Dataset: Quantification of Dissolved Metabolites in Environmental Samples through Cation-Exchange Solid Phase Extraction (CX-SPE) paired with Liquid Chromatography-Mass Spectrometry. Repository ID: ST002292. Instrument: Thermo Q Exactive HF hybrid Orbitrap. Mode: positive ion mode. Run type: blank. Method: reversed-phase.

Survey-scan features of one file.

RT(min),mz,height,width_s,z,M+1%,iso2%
14.27,324.843,4.4e4,170,-,-,-
14.28,91.030,1.3e5,2,-,-,-
14.28,181.015,1.2e5,8,-,-,-
14.28,216.097,1.0e5,106,-,-,-
14.30,102.092,1.4e5,19,-,-,-
14.30,105.045,1.1e5,330,-,-,-
14.30,209.988,8.4e4,305,-,-,-
14.30,94.547,5.4e4,19,-,-,-
14.32,188.564,1.6e5,10,-,-,-
14.32,411.363,5.6e4,4,-,-,-
14.32,111.522,4.9e4,2,-,-,-
14.33,101.980,3.9e4,8,-,-,-
14.33,91.030,1.3e5,4,-,-,-
14.34,102.041,4.7e4,2,-,-,-
14.38,698.500,7.6e4,3,1,44,-
14.38,181.015,1.3e5,3,-,-,-
14.41,582.594,1.4e5,4,-,-,-
14.42,559.518,2.1e5,4,1,40,-
14.43,583.598,6.3e4,4,-,-,-
14.43,636.641,4.7e4,4,-,-,-
14.44,91.030,1.4e5,9,-,-,-
14.45,565.568,4.9e4,16,-,-,-
14.49,111.522,5.8e4,7,-,-,-
14.50,102.041,4.6e4,4,-,-,-
14.51,93.041,5.1e4,162,-,-,-
14.53,103.035,4.3e4,4,-,-,-
14.53,850.253,1.2e5,3,1,87,67
14.54,91.030,1.2e5,4,-,-,-
14.56,181.015,1.3e5,7,-,-,-
14.56,139.988,2.0e5,227,-,-,-
14.56,111.522,6.7e4,4,-,-,-
14.58,211.985,6.0e4,291,-,-,-
14.60,91.030,1.3e5,2,-,-,-
14.60,576.467,3.9e4,3,-,-,-
14.61,338.724,6.5e4,3,2,67,-
14.61,553.370,1.2e5,3,1,36,-
14.61,599.366,5.8e4,3,-,-,-
14.61,111.522,4.9e4,2,-,-,-
14.61,588.503,4.7e4,3,-,-,-
14.62,91.030,1.4e5,7,-,-,-
14.62,141.984,8.2e4,173,-,-,-
14.62,329.215,5.1e4,3,-,-,-
14.63,181.015,1.3e5,13,-,-,-
14.63,188.564,1.4e5,43,-,-,-
14.63,222.552,5.1e4,58,-,-,-
14.64,111.522,6.0e4,2,-,-,-
14.65,514.512,6.3e4,4,-,-,-
14.65,228.139,4.5e4,246,-,-,-
14.67,164.107,4.3e4,188,-,-,-
14.69,112.018,2.6e5,210,-,-,-
14.69,183.010,5.9e4,148,-,-,-
14.71,207.158,4.4e4,137,-,-,-
14.72,173.916,4.9e4,148,-,-,-
14.72,593.159,4.7e4,3,1,44,-
14.73,119.050,4.0e4,246,-,-,-
14.73,111.522,5.8e4,3,-,-,-
14.75,91.030,1.3e5,3,-,-,-
14.77,587.550,1.9e5,4,1,41,-
14.77,610.626,1.4e5,4,1,43,-
14.78,316.155,7.8e4,280,-,-,-
14.78,111.522,5.3e4,4,-,-,-
14.79,91.030,1.4e5,4,-,-,-
14.82,111.522,5.5e4,8,-,-,-
14.83,184.986,6.3e4,171,-,-,-
14.83,222.553,4.0e4,4,-,-,-
14.84,224.972,4.0e4,115,-,-,-
14.87,392.231,4.5e4,3,-,-,-
14.87,195.124,4.0e4,38,-,-,-
14.87,762.560,2.2e5,3,1,55,16
14.88,685.437,1.5e5,3,1,47,-
14.88,91.030,1.3e5,3,-,-,-
14.88,412.744,7.4e4,2,2,46,-
14.89,226.012,4.2e4,96,-,-,-
14.91,132.035,6.2e4,69,-,-,-
14.91,447.348,4.7e4,9,-,-,-
14.92,132.531,1.9e5,193,-,-,-
14.93,181.015,1.3e5,80,-,-,-
14.93,224.113,5.9e4,150,-,-,-
14.94,207.018,7.4e4,155,-,-,-
14.95,113.017,4.2e4,22,-,-,-
14.98,91.030,1.2e5,3,-,-,-
14.99,147.092,4.3e4,233,-,-,-
15.01,111.522,4.8e4,4,-,-,-
15.02,572.451,4.1e4,4,-,-,-
15.04,91.030,1.3e5,4,-,-,-
15.08,111.522,5.2e4,3,-,-,-
15.10,91.030,1.3e5,2,-,-,-
15.10,264.160,1.2e5,324,-,-,-
15.10,138.092,5.4e4,258,-,-,-
15.11,593.599,1.7e5,5,1,54,-
15.14,111.522,4.7e4,4,-,-,-
15.16,679.432,1.5e5,3,1,46,-
15.17,111.522,4.9e4,2,-,-,-
15.21,216.940,1.1e5,180,-,-,-
15.21,210.113,1.1e5,287,-,-,-
15.21,233.872,1.0e5,137,-,-,-
15.21,111.522,4.6e4,2,-,-,-
15.28,91.030,1.4e5,8,-,-,-
15.30,110.522,1.3e5,17,-,-,-
15.31,91.030,1.2e5,2,-,-,-
15.32,91.030,1.1e5,3,-,-,-
15.32,108.053,3.8e4,277,-,-,-
15.36,111.522,5.2e4,2,-,-,-
15.39,111.522,5.6e4,6,-,-,-
15.42,91.030,1.2e5,9,-,-,-
15.44,235.869,3.8e4,143,-,-,-
15.46,209.108,1.6e5,343,-,-,-
15.49,214.943,1.6e5,197,-,-,-
15.49,759.223,1.6e5,3,1,59,32
15.49,110.522,1.0e5,2,-,-,-
15.50,111.522,3.9e4,2,-,-,-
15.51,758.223,2.0e5,4,-,-,-
15.54,110.522,1.1e5,9,-,-,-
15.54,111.522,4.0e4,2,-,-,-
15.56,289.834,4.9e4,85,-,-,-
15.57,110.060,1.4e5,370,-,-,-
15.58,91.030,1.1e5,85,-,-,-
15.62,206.154,2.7e5,360,-,-,-
15.67,114.128,5.6e4,293,-,-,-
15.68,231.875,1.1e5,142,-,-,-
15.68,110.522,9.1e4,2,-,-,-
15.69,291.831,6.4e4,97,-,-,-
15.71,569.571,1.0e5,7,-,-,-
15.71,111.522,4.4e4,17,-,-,-
15.72,110.522,7.7e4,3,-,-,-
15.73,568.567,2.6e5,7,-,-,-
15.78,110.522,8.1e4,6,-,-,-
15.79,124.076,4.0e4,275,-,-,-
15.81,180.102,4.4e4,197,-,-,-
15.84,374.160,4.2e4,172,-,-,-
15.85,832.242,1.2e5,5,1,83,66
15.85,132.048,1.3e5,350,-,-,-
15.88,152.107,2.3e5,412,1,12,-
15.88,199.988,5.6e4,1,-,-,-
15.89,110.522,8.0e4,7,-,-,-
15.89,155.154,2.8e5,353,-,-,-
16.00,110.522,5.4e4,2,-,-,-
16.03,110.522,5.9e4,2,-,-,-
16.04,230.118,5.3e4,241,-,-,-
16.05,415.212,1.0e5,235,1,30,-
16.05,514.317,4.7e4,159,-,-,-
16.05,358.980,7.1e4,158,-,-,-
16.06,110.522,5.9e4,2,-,-,-
16.09,203.121,8.2e4,252,-,-,-
16.19,110.522,5.1e4,4,-,-,-
16.24,110.522,4.4e4,4,-,-,-
16.24,210.205,6.5e4,273,-,-,-
16.27,132.102,2.2e5,319,-,-,-
16.27,596.599,7.8e4,7,1,38,-
16.27,181.012,7.7e4,68,-,-,-
16.28,110.522,4.3e4,1,-,-,-
16.30,110.522,3.9e4,4,-,-,-
16.31,223.989,2.3e5,518,-,-,-
16.34,110.522,4.0e4,10,-,-,-
16.36,104.107,6.5e4,121,-,-,-
16.36,159.092,4.7e4,262,-,-,-
16.51,297.936,5.8e4,73,-,-,-
16.68,266.938,5.8e4,89,-,-,-
16.74,233.201,9.8e4,172,-,-,-
16.76,824.771,9.0e4,17,-,-,-
16.78,825.775,4.9e4,18,-,-,-
16.84,102.128,6.4e4,10,-,-,-
16.88,172.153,1.1e5,234,-,-,-
16.89,354.932,5.4e4,131,-,-,-
16.96,203.934,5.9e4,84,-,-,-
17.00,162.907,8.6e4,98,-,-,-
17.00,852.802,8.0e4,22,1,56,-
17.04,214.180,9.8e4,172,-,-,-
17.05,268.064,6.1e4,252,-,-,-
17.06,261.153,4.5e4,160,-,-,-
17.10,380.150,4.6e4,161,-,-,-
17.15,371.163,4.8e4,109,-,-,-
17.19,365.136,4.6e4,86,-,-,-
17.33,460.270,8.8e4,170,-,-,-
17.34,229.069,2.2e5,230,-,-,-
17.56,210.113,6.7e4,25,-,-,-
17.61,221.900,4.8e4,70,-,-,-
17.69,250.178,1.2e5,109,-,-,-
17.75,360.275,6.0e4,130,1,19,-
17.76,136.022,2.7e5,27,-,-,-
17.76,390.285,5.2e4,164,-,-,-
17.76,362.124,3.9e4,147,-,-,-
17.77,437.194,5.2e4,113,1,28,-
17.79,458.197,6.3e4,90,-,-,-
17.82,397.090,9.4e4,66,1,26,-
17.82,392.134,7.5e4,132,-,-,-
17.82,437.215,7.1e4,66,-,-,-
17.82,393.225,4.3e4,70,-,-,-
17.82,468.166,4.2e4,90,-,-,-
17.82,236.162,4.1e4,82,-,-,-
17.83,382.057,1.7e5,153,-,-,-
17.83,450.140,7.4e4,145,-,-,-
17.84,357.147,4.7e4,109,-,-,-
17.84,228.084,1.6e5,158,-,-,-
17.86,440.171,4.1e4,70,-,-,-
17.87,146.980,2.4e5,223,-,-,-
17.87,210.113,4.8e4,2,-,-,-
17.87,190.902,4.6e4,35,-,-,-
17.88,108.081,2.2e5,153,-,-,-
17.88,214.123,8.1e4,105,-,-,-
